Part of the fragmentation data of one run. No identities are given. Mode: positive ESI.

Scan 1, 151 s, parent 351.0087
strong (>30%): 290.9499
medium (5-30%): 84.9566 117.9909 132.8763 201.9294 219.0187 229.0034 259.0372 275.9312 300.9148 308.9644 312.9482 321.0800 324.9991

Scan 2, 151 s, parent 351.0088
strong (>30%): 290.9499
medium (5-30%): 138.0222 195.0257 241.0368 247.9357 250.8708 251.0153 251.0519 260.0457 270.9689 291.9470 309.9656 320.8974 349.0712

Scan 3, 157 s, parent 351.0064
strong (>30%): 290.9489
medium (5-30%): 121.0619 134.8928 166.0247 234.9128 247.2686 248.0965 277.9545 291.9286 291.9512 308.9764 335.2939 336.2383 351.0052

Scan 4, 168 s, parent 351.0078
strong (>30%): 290.9506
medium (5-30%): 128.1479 135.0375 150.9320 168.0415 209.1374 213.0394 245.9867 247.9474 252.9236 256.8518 291.9539 308.9612 313.1821

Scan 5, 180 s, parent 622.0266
strong (>30%): 622.0333
medium (5-30%): 129.0464 161.0513 186.9583 229.9204 309.9532 310.9304 392.9659 399.8912 436.0272 475.9910 477.9736 500.8428 585.8757

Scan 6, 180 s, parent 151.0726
strong (>30%): 151.0741
medium (5-30%): 79.0541 85.0276 106.0296 122.0181 122.0680 128.0346 130.0394 132.0011 133.0620 134.9384 139.0437

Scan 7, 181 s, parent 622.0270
strong (>30%): 622.0244
medium (5-30%): 145.9968 168.0019 208.9665 254.9248 269.9373 287.9410 290.9469 293.9277 471.9947 477.9866 502.8435
weak (<5%): 228.9109 323.1113

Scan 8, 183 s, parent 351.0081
strong (>30%): 290.9516
medium (5-30%): 125.0275 166.0255 170.0384 211.0570 231.0053 268.9256 270.9229 273.1827 291.0992 291.9655 299.0603 308.9621 333.0612

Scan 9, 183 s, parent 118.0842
strong (>30%): 118.0859
medium (5-30%): 116.0355
weak (<5%): 100.0395

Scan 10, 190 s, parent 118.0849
strong (>30%): 118.0843
medium (5-30%): 117.0342 117.0997 118.5306

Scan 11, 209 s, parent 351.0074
strong (>30%): 290.9499
medium (5-30%): 109.0181 139.0686 140.9144 163.0342 217.0372 262.8754 291.9565 309.8808 309.9632 310.0043 317.0109 333.2928 347.0648

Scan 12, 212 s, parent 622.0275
strong (>30%): 622.0320
medium (5-30%): 172.9569 225.9296 269.9345 350.0508 393.9662 539.9941
weak (<5%): 80.9483 227.9325 246.0234 272.9412 308.7616 380.3640 444.9515

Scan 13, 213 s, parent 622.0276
strong (>30%): 622.0259
medium (5-30%): 179.0627 205.0792 285.9499 288.9002 291.9289 327.9599 430.6694 442.7839 462.9669 478.9864 492.8506 540.0074 560.8854

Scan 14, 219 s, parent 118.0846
strong (>30%): 118.0851
medium (5-30%): 76.9274 102.9456

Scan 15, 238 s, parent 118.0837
strong (>30%): 118.0855
medium (5-30%): 83.0494 104.0154
weak (<5%): 99.0426

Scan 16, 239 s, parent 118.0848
strong (>30%): 118.0836
medium (5-30%): 109.0334
weak (<5%): 76.9246

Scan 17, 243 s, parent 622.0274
strong (>30%): 622.0252
medium (5-30%): 168.0024 183.9587 208.0224 212.9068 331.9527 351.9531 391.9599 395.4826 395.9742 477.9728 486.8828 521.6679 540.0093

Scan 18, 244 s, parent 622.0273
strong (>30%): 622.0335
medium (5-30%): 170.9672 216.9065 269.9304 289.9409 329.9548 390.7849 396.3021 455.9880 522.9212 533.5505 558.0284
weak (<5%): 245.9364 292.9206

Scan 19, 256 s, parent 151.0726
strong (>30%): 130.0402 151.0756
medium (5-30%): 79.0487 81.0674 89.0562 107.0245 108.0850 123.0207 131.9301 139.0459 140.0188

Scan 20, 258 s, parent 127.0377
strong (>30%): 127.0385
medium (5-30%): 84.0770 84.9604 99.9461 109.0287

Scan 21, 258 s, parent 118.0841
strong (>30%): 118.0843
medium (5-30%): 117.1025 117.7841 117.9593 118.2133
weak (<5%): 118.1818

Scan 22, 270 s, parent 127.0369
strong (>30%): 127.0369
medium (5-30%): 84.9584 109.0336 120.9814

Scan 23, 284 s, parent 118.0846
strong (>30%): 118.0838
medium (5-30%): 76.9320

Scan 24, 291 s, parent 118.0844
strong (>30%): 118.0843
medium (5-30%): 94.0112 116.0295

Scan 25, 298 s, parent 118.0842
strong (>30%): 118.0855
medium (5-30%): 75.0561

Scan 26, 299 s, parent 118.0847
strong (>30%): 118.0846
medium (5-30%): 116.9968 117.1001
weak (<5%): 118.1183

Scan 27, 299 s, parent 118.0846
strong (>30%): 118.0824
medium (5-30%): 86.0051 104.0031 115.0524

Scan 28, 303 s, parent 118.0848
strong (>30%): 118.0840
medium (5-30%): 99.0746

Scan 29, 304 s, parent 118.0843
strong (>30%): 118.0838
medium (5-30%): 107.0187
weak (<5%): 76.9273

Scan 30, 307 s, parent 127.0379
strong (>30%): 84.9540 127.0366
medium (5-30%): 102.9647
weak (<5%): 115.0450

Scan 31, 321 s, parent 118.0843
strong (>30%): 118.0843
medium (5-30%): 76.9241

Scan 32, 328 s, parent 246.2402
strong (>30%): 246.2408
medium (5-30%): 106.0814 136.0898 154.9998 160.9635 170.9959 195.0126 219.0182 228.2304

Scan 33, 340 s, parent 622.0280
strong (>30%): 622.0287
medium (5-30%): 187.0563 217.1323 334.7844 351.9664 411.9948 413.8464 415.8275 448.7851 464.9660 478.0019 540.0009 558.0022 618.9653

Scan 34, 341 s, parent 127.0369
strong (>30%): 127.0378
medium (5-30%): 84.9591 102.9669 109.0269 109.0596 116.8385

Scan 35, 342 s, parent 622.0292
strong (>30%): 622.0278
medium (5-30%): 167.9219 293.1109 433.2174 540.0117
weak (<5%): 156.0996 164.0687 220.0848 239.1260 311.9403 326.7673 337.8024 368.1528 426.2639

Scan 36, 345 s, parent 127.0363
strong (>30%): 84.9596 127.0375
medium (5-30%): 81.0316 88.0224 102.9687 105.0352 109.0234

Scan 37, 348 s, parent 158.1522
strong (>30%): 158.1537
medium (5-30%): 106.9929 115.9581 124.0485 125.0048 135.9707 139.0750
weak (<5%): 107.9922 152.9568

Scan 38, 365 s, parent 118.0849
strong (>30%): 118.0841
medium (5-30%): 78.0814 89.0775 100.0619

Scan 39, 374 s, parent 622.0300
strong (>30%): 622.0267
medium (5-30%): 136.0361 179.0629 247.9339 393.9760 540.0106 558.0150
weak (<5%): 168.0338 229.9198 241.9414 245.9337 269.9225 541.0089 549.0557

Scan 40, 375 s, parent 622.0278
strong (>30%): 622.0257
medium (5-30%): 530.1099
weak (<5%): 117.9952 161.0590 234.1417 245.9239 278.8093 323.8232 327.9554 385.0590 455.9834 501.8937 508.0015 561.9857

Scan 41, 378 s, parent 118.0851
strong (>30%): 118.0852
medium (5-30%): 117.9645 118.0470

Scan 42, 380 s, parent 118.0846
strong (>30%): 118.0862
medium (5-30%): 76.9257

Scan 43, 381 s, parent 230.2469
strong (>30%): 230.2443
medium (5-30%): 85.0988 115.1136 140.9937 149.9156 173.0070 194.9752 197.1901 206.0001 212.2377 223.9070
weak (<5%): 151.9149

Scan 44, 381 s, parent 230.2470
strong (>30%): 230.2487
medium (5-30%): 95.0838 123.0789 129.0475 195.1369 213.1452
weak (<5%): 134.8702 175.9190 186.9188 208.9492 212.2336

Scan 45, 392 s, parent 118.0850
strong (>30%): 118.0853
medium (5-30%): 117.1027 117.9547

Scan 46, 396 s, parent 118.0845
strong (>30%): 118.0842
medium (5-30%): 117.1007 117.9528 118.0596

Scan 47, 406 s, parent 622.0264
strong (>30%): 622.0286
medium (5-30%): 133.0664 247.9239 248.9158 331.9549 333.9642 338.7704 413.9717 418.9505 540.0050 542.9178 554.5882 581.0090 584.2449

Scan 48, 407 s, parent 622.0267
strong (>30%): 622.0306
medium (5-30%): 287.9447 303.9575 310.9931 384.3336 478.0137
weak (<5%): 102.0543 157.0482 194.0122 212.9279 254.9269 468.8286 556.5039 602.0745

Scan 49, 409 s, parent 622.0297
strong (>30%): 622.0304
medium (5-30%): 93.8571 190.8443 204.0595 228.9258 265.9589 287.1967 288.9258 345.2017 382.3405 385.3676 439.2977 476.0041 572.9778

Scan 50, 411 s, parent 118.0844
strong (>30%): 118.0835
medium (5-30%): 76.9262

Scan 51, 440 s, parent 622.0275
strong (>30%): 622.0273
medium (5-30%): 124.9937 226.9156 243.9368 287.9381 301.0046 306.7605 308.0404 379.8788 402.9186 459.0102 464.8689 539.9963 587.0535

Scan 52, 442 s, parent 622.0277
strong (>30%): 622.0300
medium (5-30%): 174.0816 246.9193 254.9114 320.8335 329.9579 349.0818 365.9546 380.8885 415.9757 426.6719 492.7002 495.2636 540.0189

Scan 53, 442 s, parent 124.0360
strong (>30%): 112.0370 124.0373

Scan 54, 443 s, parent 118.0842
strong (>30%): 118.0843
medium (5-30%): 74.9502

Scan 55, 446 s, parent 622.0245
strong (>30%): 622.0285
medium (5-30%): 126.9892 192.9884 206.9706 212.8871 246.9092 345.1715 409.7765 413.9727 495.9353 526.7301 540.0038 554.9913 600.5364

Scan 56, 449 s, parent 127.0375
strong (>30%): 127.0377
medium (5-30%): 84.9571 108.0415 109.0259

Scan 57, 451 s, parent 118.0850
strong (>30%): 118.0839
medium (5-30%): 117.0665 118.0638

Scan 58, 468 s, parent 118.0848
strong (>30%): 118.0821
medium (5-30%): 117.1052 117.7908 117.9583 118.2198

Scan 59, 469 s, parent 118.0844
strong (>30%): 118.0847
medium (5-30%): 117.1007

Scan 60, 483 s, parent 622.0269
strong (>30%): 622.0330
medium (5-30%): 80.9451 125.0273 207.0372 208.0801 226.9130 349.9589 377.8781 406.9944 413.9835 462.7903 467.0738 486.0450 558.0186

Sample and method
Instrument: maXis
Material: monactin
Method: maXis
Run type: standard
Title: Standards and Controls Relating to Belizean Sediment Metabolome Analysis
